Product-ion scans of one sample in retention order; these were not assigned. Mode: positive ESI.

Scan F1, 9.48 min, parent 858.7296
858.7300  100
549.4855  30
547.4708  11
841.6898  10
575.5044  9
599.5045  6
88.1129  5
763.5170  4
793.5656  3
627.5407  3
602.5240  2
571.4740  2
573.4977  2
823.6849  2
585.4389  2
773.6200  2
601.5275  2
313.2802  1

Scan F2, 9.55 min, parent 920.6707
885.7818  100
603.5314  39
601.5106  12
605.5482  10
903.7958  9
607.5606  8
600.5070  7
602.5262  6
606.5540  5
867.7714  5
629.5521  4

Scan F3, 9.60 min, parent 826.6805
826.6917  100
603.5325  48
527.4103  27

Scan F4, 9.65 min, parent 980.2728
980.2783  100
963.7250  59
429.0900  12
503.1057  8
898.7015  8
355.0738  7
281.0520  6
291.2325  4
822.6752  4
341.0216  4
655.4957  4
221.0806  3
895.6752  3

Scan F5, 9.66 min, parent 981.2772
981.2758  100
964.7269  37
430.0916  6
429.0891  6
504.1087  4
963.7334  4
281.0503  4
355.0657  3
291.2324  3
503.0992  3
655.4941  2
282.0496  2
656.4979  2
356.0723  2
937.6710  2
221.0824  2
963.7008  2
342.0201  2

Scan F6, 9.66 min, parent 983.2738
983.2736  100
898.6979  51
822.6635  8
966.7346  7
281.0537  4
821.6620  4
429.0935  3
356.0683  3
966.2973  3
430.0965  3
506.1006  2
505.1028  2
504.1117  2
897.6967  2
503.1043  2
355.0685  2
283.0467  2

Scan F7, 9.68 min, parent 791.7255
576.5056  100
496.4423  100
518.4263  97
495.4397  62
574.4887  62
494.4268  54
492.4108  52
604.5358  49
774.6635  48
517.4223  46
550.4892  42
546.4607  42
575.5036  33
493.4244  31
491.4067  30
520.4447  21
573.4857  20
602.5232  19

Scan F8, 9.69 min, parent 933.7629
848.6768  100
59.0629  14
898.7821  7
873.6053  5

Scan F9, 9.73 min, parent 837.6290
837.6403  100
578.5224  17
577.5187  6
88.1134  5
550.4902  4
820.7209  2
549.4957  1
564.4675  1
549.4711  1
522.4664  1

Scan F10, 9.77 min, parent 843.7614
548.4745  100
826.6995  94
598.4902  68
546.4592  68
547.4718  55
545.4568  38
572.4739  29
597.4874  27
550.4905  27
602.5213  27
600.5058  26
570.4587  21
544.4435  16
574.4888  15
549.4861  15
808.6884  14
571.4711  13
601.5190  11

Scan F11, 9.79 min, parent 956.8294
874.6982  100
88.1135  15
898.7043  15
921.7881  12
798.6684  10
623.5062  9
939.7394  7
873.6830  6
871.6590  5
849.5283  5
659.4933  5
939.7830  4

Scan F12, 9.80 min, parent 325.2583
88.1134  100
325.2570  44
238.1493  18
84.0831  17
208.1705  16
180.1828  16
242.1937  15
264.9834  14
308.2780  13
222.9781  12
199.1086  6
265.0160  5
145.1040  5

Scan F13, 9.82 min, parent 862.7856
862.7772  100
88.1133  45
575.5018  20
603.5325  12
577.5157  6
549.4842  4
845.7157  2

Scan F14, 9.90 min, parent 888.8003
888.7905  100
577.5182  48
88.1133  30
575.5027  19
871.7363  13
601.5185  11
603.5333  7
615.4991  2

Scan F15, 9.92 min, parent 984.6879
899.7061  100
984.6859  64
850.6882  7
925.6765  6

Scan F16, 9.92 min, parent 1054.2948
1054.2950  100
355.0695  13
503.1035  7
281.0520  6
429.0855  5
221.0839  3
369.1322  2
184.0751  2
475.0042  2
577.1329  2
341.0274  1
1037.2800  1
429.1078  1
267.0038  1
415.0443  1
326.9611  1
577.1583  1
740.4175  1

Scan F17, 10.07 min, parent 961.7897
961.7984  100
876.7165  21
901.6865  19
59.0631  4
903.7541  2
944.7939  2
926.8203  1
810.7512  1
902.6676  1
903.7239  1
599.4975  1
620.4565  1
902.6996  1
674.4960  1

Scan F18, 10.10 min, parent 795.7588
522.4604  100
496.4453  75
578.5226  61
550.4908  57
521.4574  52
495.4414  42
524.4759  38
549.4879  24
577.5189  22
523.4720  19
552.5068  16
494.4285  16
606.5550  11
493.4263  9
551.5030  7
778.6990  4

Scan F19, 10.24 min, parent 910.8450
589.5173  100
892.8436  67
893.7542  51
611.5018  32
577.5158  25
637.5153  22
613.5175  19
625.5184  19
623.5004  18
563.5024  16
612.6035  13
591.5330  9
601.5168  9
651.5329  8
287.2362  7
339.2896  6
262.2527  5
587.4994  5

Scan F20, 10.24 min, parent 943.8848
88.1128  100
89.1162  11

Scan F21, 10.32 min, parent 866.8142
866.8089  100
88.1133  18
551.5046  2
579.5339  1
524.4716  1
578.5212  1
552.4917  1
550.4927  1
863.9485  1
523.4756  1

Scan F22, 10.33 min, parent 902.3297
579.5240  100
580.5262  100
602.5173  88
603.5219  60
578.5281  56
601.5103  50
885.7702  46
604.5320  44
628.5238  36
581.5329  36
902.3237  35
627.5250  27
605.5417  26
629.5356  25
597.8636  20
577.5081  17
884.7753  17
613.8887  15

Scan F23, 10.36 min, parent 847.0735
573.4873  100
575.4974  78
549.4841  55
551.5067  52
547.4814  29
601.5139  28
760.5824  19
547.4612  17
829.7135  16
829.8753  15
549.5064  14
829.6973  13
811.6723  13
545.4506  10
551.4921  8
261.2217  7
829.8273  6
602.5115  6

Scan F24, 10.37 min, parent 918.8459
613.8928  100
614.8970  77
918.8469  58
88.1138  22
612.8871  8
615.8996  5

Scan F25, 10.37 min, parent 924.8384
603.5355  100
625.5203  52
907.7774  42
627.5370  19
623.5054  19
651.5369  18
577.5216  17
287.2389  12
339.2911  10
269.2277  8
601.5219  7
203.1808  7
341.3063  4
313.2570  4
889.7626  4

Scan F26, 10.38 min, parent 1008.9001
1008.8910  100
102.1281  22
874.7845  11
575.4944  3
601.5269  2
577.5214  2
874.7321  2
601.5068  1
924.3353  1

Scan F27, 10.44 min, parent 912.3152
912.3166  100
591.5358  40
894.8621  39
608.8622  23
607.8536  21
609.8667  20
610.8746  14
625.5228  10
895.7772  9
613.5190  9
611.8826  9
614.6212  8
612.8844  7
264.2693  5
905.7545  4
589.5145  4
287.2385  4
615.5398  3

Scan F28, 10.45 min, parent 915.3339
915.3347  100
611.8798  35
610.8732  32
612.8849  21
613.8929  8
609.8691  3

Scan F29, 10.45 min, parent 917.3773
612.8849  100
613.8917  60
611.8796  10
614.8948  6

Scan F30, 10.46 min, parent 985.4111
102.1289  100
985.4105  66
103.1314  10
88.1130  8

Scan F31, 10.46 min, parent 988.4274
988.4278  100
906.7595  30
88.1135  12
102.1272  1
905.7686  1
930.7619  1

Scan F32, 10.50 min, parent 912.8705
591.5337  100
894.8607  73
632.6281  65
830.7271  35
895.7706  34
565.5174  31
630.6180  30
613.5186  26
625.5188  23
615.5356  18
264.2692  16
599.4999  14
611.5033  13
614.6236  12
627.5355  12
639.5328  11
593.5505  11
287.2382  10

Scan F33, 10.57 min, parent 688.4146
369.3511  100
161.1317  8
147.1215  5
243.2012  5
135.1104  5

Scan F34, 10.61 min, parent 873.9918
576.5049  100
600.5075  65
575.5035  46
856.7459  37
599.5058  35
574.4962  25
573.4895  23
578.5215  19
574.5974  19
602.5240  16
856.7220  14
369.3531  13
838.7089  10
601.5214  10
577.5161  9
551.5046  8
855.8232  6
786.6135  6

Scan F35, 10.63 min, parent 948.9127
644.9419  100
102.1290  78
88.1136  72
645.9473  54
612.8856  46
613.8900  24
89.1164  15
643.9329  14
611.8837  6
931.8063  4
603.5398  4

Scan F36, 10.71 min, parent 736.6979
736.6906  100
88.1136  70
701.5701  21
431.2841  7
88.0771  5
719.5842  5
179.0007  3

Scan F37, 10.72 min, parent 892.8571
593.5439  100
592.5386  68
605.5427  49
619.5630  47
577.5190  44
604.5374  41
591.5297  39
590.5222  18
618.5526  16
595.5561  15
579.5248  14
594.5543  14
578.5220  12
603.5364  10
607.5561  8
827.6581  8
857.7057  7
875.7992  6

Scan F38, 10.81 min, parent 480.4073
88.1138  100
89.1172  36

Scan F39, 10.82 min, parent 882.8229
882.8268  100
609.5699  20
608.5636  18
581.5364  12
580.5332  11
553.5089  9
582.5443  8
552.5059  8
579.5244  7
607.5573  7
583.5457  4
551.5040  3
578.5263  3
606.5588  2
600.5063  1

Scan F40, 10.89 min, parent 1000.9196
1000.9243  100
866.8175  17
579.5369  12
88.1132  8
689.6472  3
899.8004  2
935.8095  1
350.3372  1
871.7587  1
935.7902  1
940.6877  1

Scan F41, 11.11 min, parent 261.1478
98.9772  100
141.0062  35
140.9674  28
159.9990  25
99.9793  22
242.9771  18
201.0285  17
82.9993  14
140.0006  14
102.1273  12
158.9972  10
159.0399  10
160.0374  5
157.9924  5
135.1158  5
111.0955  4

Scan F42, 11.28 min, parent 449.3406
449.3398  100
59.0644  53
102.1288  16
362.2293  7
414.2852  6
366.2064  5
88.1138  4
167.9901  3

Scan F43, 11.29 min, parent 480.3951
88.1136  100
480.3970  97
89.1170  45
90.1199  5

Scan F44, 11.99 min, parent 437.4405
88.1133  100
350.3426  14
377.2474  12
102.1274  5

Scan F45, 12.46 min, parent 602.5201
602.5200  100
88.1132  41
525.2180  3
217.1225  2

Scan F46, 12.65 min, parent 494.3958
102.1290  100
103.1323  44
104.1354  6
88.1141  4

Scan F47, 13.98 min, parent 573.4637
573.4652  100
59.0634  17
538.3290  3
556.3442  2
513.2081  2
253.9875  2
455.2206  1
412.3421  1
88.1129  1
356.2833  1
513.9079  1
513.1763  1
182.1660  1
182.1917  1

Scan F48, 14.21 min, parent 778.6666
743.6209  100
778.6575  95
473.3297  27
221.0481  17
761.6301  13
725.6096  12
461.2928  7

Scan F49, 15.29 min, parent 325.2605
88.1134  100
264.9879  29
238.1562  19
242.1865  13
222.9740  10
208.1669  9
266.1866  8
224.1080  6
223.1094  6
224.1736  5
283.1739  5
180.1736  5
102.1301  5
196.1441  4
308.2601  4

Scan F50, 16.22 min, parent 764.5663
764.5729  100
579.5331  11
102.1287  11
413.2675  2
88.1139  2
617.1767  1

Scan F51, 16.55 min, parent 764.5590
579.5346  100
102.1283  98
413.2688  16
88.1142  14
617.1759  11
729.4128  9
340.2839  8
663.4599  7
704.8311  5
667.2623  5
660.8770  5
374.3355  5

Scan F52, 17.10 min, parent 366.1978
279.0932  100
88.1130  80
366.1984  31
201.0455  10

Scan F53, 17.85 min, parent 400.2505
88.1133  100
400.2492  48
383.2810  7
271.1544  5

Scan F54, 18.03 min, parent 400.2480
88.1135  100
400.2500  44
383.2794  15
271.1559  9

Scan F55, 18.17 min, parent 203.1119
82.9989  100
101.0090  75
143.0552  75
203.1118  35
143.0178  20
59.0660  10
102.0922  8
186.1247  8
161.0986  8
111.0027  8
101.9502  7
128.9526  7
84.0005  6
144.0591  5
173.1036  4
185.0523  4

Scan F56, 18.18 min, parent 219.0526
98.9762  100
159.0321  34
158.9967  18
54.9881  6

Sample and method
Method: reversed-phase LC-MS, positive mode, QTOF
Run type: pooled QC
Project: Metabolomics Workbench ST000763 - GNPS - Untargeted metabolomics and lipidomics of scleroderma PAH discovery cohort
